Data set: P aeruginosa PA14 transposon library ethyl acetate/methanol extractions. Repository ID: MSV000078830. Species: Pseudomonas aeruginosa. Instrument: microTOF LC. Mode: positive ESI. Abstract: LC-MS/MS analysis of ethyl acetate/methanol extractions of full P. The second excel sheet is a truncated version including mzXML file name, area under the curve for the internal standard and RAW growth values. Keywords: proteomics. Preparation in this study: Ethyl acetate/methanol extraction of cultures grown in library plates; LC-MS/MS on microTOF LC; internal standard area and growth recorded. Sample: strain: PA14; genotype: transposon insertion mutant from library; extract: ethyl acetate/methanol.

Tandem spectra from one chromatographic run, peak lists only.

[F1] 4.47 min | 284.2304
ProductMz	INTENSITY
186.0616	100
175.0668	89
159.0746	83
146.0652	70
172.0821	41
200.0997	36
160.0761	32
188.0788	30
198.0999	26
184.0795	26
216.1107	24
202.0865	21
162.0575	20
201.0856	18

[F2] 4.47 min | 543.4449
ProductMz	INTENSITY
272.2066	100
270.1912	20
273.2095	18
271.1915	6
274.2157	2

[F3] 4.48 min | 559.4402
ProductMz	INTENSITY
272.2060	100
288.2002	44
270.1930	14
273.2114	12
286.1891	7
289.2090	5
232.7616	4
199.0871	4
392.1794	3
249.9095	3
284.2091	3
298.2162	3
257.0537	3
285.2148	3

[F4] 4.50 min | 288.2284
ProductMz	INTENSITY
159.0733	100
175.0677	43
186.0941	32
172.0801	30
162.0598	25
286.1883	24
188.0748	16
160.0757	16
176.0730	12
158.0646	12
214.1258	7
147.0714	7
144.0495	6
146.0632	6

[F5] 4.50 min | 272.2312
ProductMz	INTENSITY
159.0735	100
172.0805	77
270.1913	75
184.0800	63
185.0882	37
160.0760	17
173.0862	15
186.0898	14
168.0853	8
175.0687	8
198.0950	6
158.0630	6
188.0748	5
170.0633	3

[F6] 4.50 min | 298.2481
ProductMz	INTENSITY
159.0717	100
172.0793	68
173.0866	23
296.2070	23
160.0775	18
186.0945	18
210.0977	14
198.0935	13
184.0787	12
183.0730	11
185.0886	11
158.0663	6
174.0879	6
199.1027	6

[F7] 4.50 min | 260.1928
ProductMz	INTENSITY
175.0681	100
186.0628	47
176.0693	42
188.0747	33
147.0714	23
258.1551	17
146.0653	16
189.0713	15
202.0903	15
172.0822	14
162.0649	14
159.0764	13
174.1790	9
158.0571	9

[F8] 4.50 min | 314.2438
ProductMz	INTENSITY
172.0807	100
159.0752	83
184.0762	43
158.0663	37
174.0595	33
175.0679	30
160.0802	28
312.2003	26
162.0600	20
188.0768	17
224.1103	17
186.0916	17
202.0931	17
185.0871	16

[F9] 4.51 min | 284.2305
ProductMz	INTENSITY
186.0601	100
175.0655	93
159.0722	52
146.0672	31
188.0785	20
172.0796	19
183.0702	15
198.0933	15
174.0588	14
200.0824	11
215.0903	10
130.0667	8
158.0629	8
184.0821	8

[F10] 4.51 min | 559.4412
ProductMz	INTENSITY
272.2059	100
288.1996	91
270.1913	31
289.2058	19
273.2164	17
271.1953	14
240.7544	10
290.2032	8
255.0543	7
287.2095	6
289.0163	6
274.2086	5
298.2126	5
376.1632	5

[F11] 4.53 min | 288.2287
ProductMz	INTENSITY
159.0730	100
186.0932	41
175.0673	35
172.0805	34
162.0598	25
286.1860	18
188.0750	17
158.0647	16
160.0760	15
176.0735	7
270.1888	6
146.0640	6
147.0721	5
189.0793	5

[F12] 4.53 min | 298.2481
ProductMz	INTENSITY
159.0730	100
172.0798	97
173.0866	38
296.2077	19
160.0756	16
198.0953	12
200.1101	12
158.0643	10
184.0773	10
186.0963	8
185.0848	8
130.0667	6
210.0975	5
196.0771	5

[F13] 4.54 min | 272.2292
ProductMz	INTENSITY
159.0732	100
270.1910	67
172.0785	57
185.0856	46
186.0638	46
184.0809	38
175.0679	24
173.0833	23
160.0785	21
130.0740	9
168.0801	8
198.0999	7
158.0659	7
188.0766	7

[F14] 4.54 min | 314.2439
ProductMz	INTENSITY
159.0710	100
184.0774	62
172.0778	49
198.0968	36
160.0785	30
188.0746	27
146.0645	20
296.2047	19
174.0642	17
176.0741	16
183.0683	16
175.0671	15
158.0620	14
224.1034	14

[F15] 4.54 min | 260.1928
ProductMz	INTENSITY
175.0685	100
176.0693	30
188.0752	26
147.0699	13
258.1587	13
130.0667	10
186.0575	9
146.0623	8
203.0971	6
163.0645	6
189.0800	6
199.1049	5
177.0678	5
159.0121	5

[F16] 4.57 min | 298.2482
ProductMz	INTENSITY
172.0809	100
159.0728	77
296.2089	19
173.0865	19
160.0774	18
184.0824	13
198.0963	10
186.0956	9
185.0861	6
200.1109	4
174.0926	4
199.1006	4
210.1029	4
158.0654	2

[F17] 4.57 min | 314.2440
ProductMz	INTENSITY
159.0735	100
175.0679	62
172.0829	58
184.0811	51
198.0967	35
296.2061	33
160.0778	30
188.0759	28
185.0825	26
174.0628	26
158.0654	24
147.0686	21
146.0654	17
130.0678	16

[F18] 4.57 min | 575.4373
ProductMz	INTENSITY
288.2019	100
286.1853	19
289.2012	18
290.2065	6
287.1908	4
159.0731	3
260.1674	3
285.2044	3
162.0652	2
314.2243	2

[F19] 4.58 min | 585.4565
ProductMz	INTENSITY
298.2215	100
299.2278	33
296.2079	27
314.2120	21
288.1992	15
289.2030	15
209.0942	10
203.0280	9
216.1109	9
320.2007	8
172.0910	8
310.1860	7
263.0465	6
315.2239	6

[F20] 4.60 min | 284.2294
ProductMz	INTENSITY
186.0592	100
175.0699	70
188.0746	52
146.0649	22
159.0722	15
174.0644	14
184.0804	10
147.0755	8
202.0970	8
185.0877	6
187.0641	6
214.1120	6
176.0761	5
228.1081	5

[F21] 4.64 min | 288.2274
ProductMz	INTENSITY
175.0682	100
286.1875	65
186.0593	50
188.0756	40
147.0740	22
176.0720	16
146.0629	14
189.0807	13
159.0735	9
174.0603	7
162.0609	6
187.0642	6
202.0929	6
172.0758	5

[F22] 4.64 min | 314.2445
ProductMz	INTENSITY
159.0729	100
172.0801	83
184.0816	50
175.0684	50
188.0746	48
146.0645	36
158.0666	36
185.0851	28
173.0863	26
160.0804	24
198.0949	18
196.0803	17
162.0602	17
212.1150	16

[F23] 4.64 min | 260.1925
ProductMz	INTENSITY
175.0665	100
147.0780	39
159.0715	27
258.1575	23
176.0669	19
186.0657	16
146.0670	14
188.0777	13
200.1202	12
187.0525	9
190.0722	9
202.0936	8
215.1189	8
210.1001	8

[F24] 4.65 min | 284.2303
ProductMz	INTENSITY
186.0596	100
175.0669	47
188.0759	23
147.0704	11
146.0672	9
174.0582	9
200.0768	8
159.0706	7
184.0814	6
187.0625	6
202.0915	6
198.0984	5
176.0731	4
104.0536	4

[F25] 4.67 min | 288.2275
ProductMz	INTENSITY
175.0682	100
286.1884	65
186.0600	47
188.0749	36
146.0642	17
147.0721	15
176.0711	12
187.0584	9
189.0796	8
202.0907	6
174.0595	5
200.0829	4
159.0704	4
130.0692	4

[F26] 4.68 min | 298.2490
ProductMz	INTENSITY
172.0812	100
159.0729	71
173.0863	19
296.2050	17
160.0766	10
184.0815	9
186.0956	6
198.0970	6
145.0574	5
185.0851	5
183.0717	4
158.0652	4
200.1100	3
196.0818	2

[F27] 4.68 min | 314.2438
ProductMz	INTENSITY
184.0809	100
159.0729	80
172.0802	66
158.0654	48
175.0670	42
198.0960	39
185.0872	38
188.0767	26
174.0612	26
183.0703	25
160.0807	25
162.0610	24
196.0792	21
146.0631	16

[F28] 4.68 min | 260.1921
ProductMz	INTENSITY
175.0656	100
176.0723	47
174.0596	40
188.0760	39
258.1603	36
146.0653	35
201.0888	35
147.0684	22
163.0647	22
202.0930	18
119.0783	17
186.0642	17
158.0653	16
159.0686	16

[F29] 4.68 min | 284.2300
ProductMz	INTENSITY
186.0615	100
175.0669	36
188.0749	24
146.0640	15
172.0812	12
185.0877	11
184.0797	11
159.0714	10
147.0703	8
202.0903	7
174.0584	7
200.0770	6
173.0845	6
189.0837	6

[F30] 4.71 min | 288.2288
ProductMz	INTENSITY
175.0684	100
188.0758	35
286.1881	27
186.0614	21
176.0718	16
147.0731	16
146.0656	15
189.0818	8
202.0940	6
162.0603	3
159.0724	3
174.0608	3
200.0833	2
187.0629	2
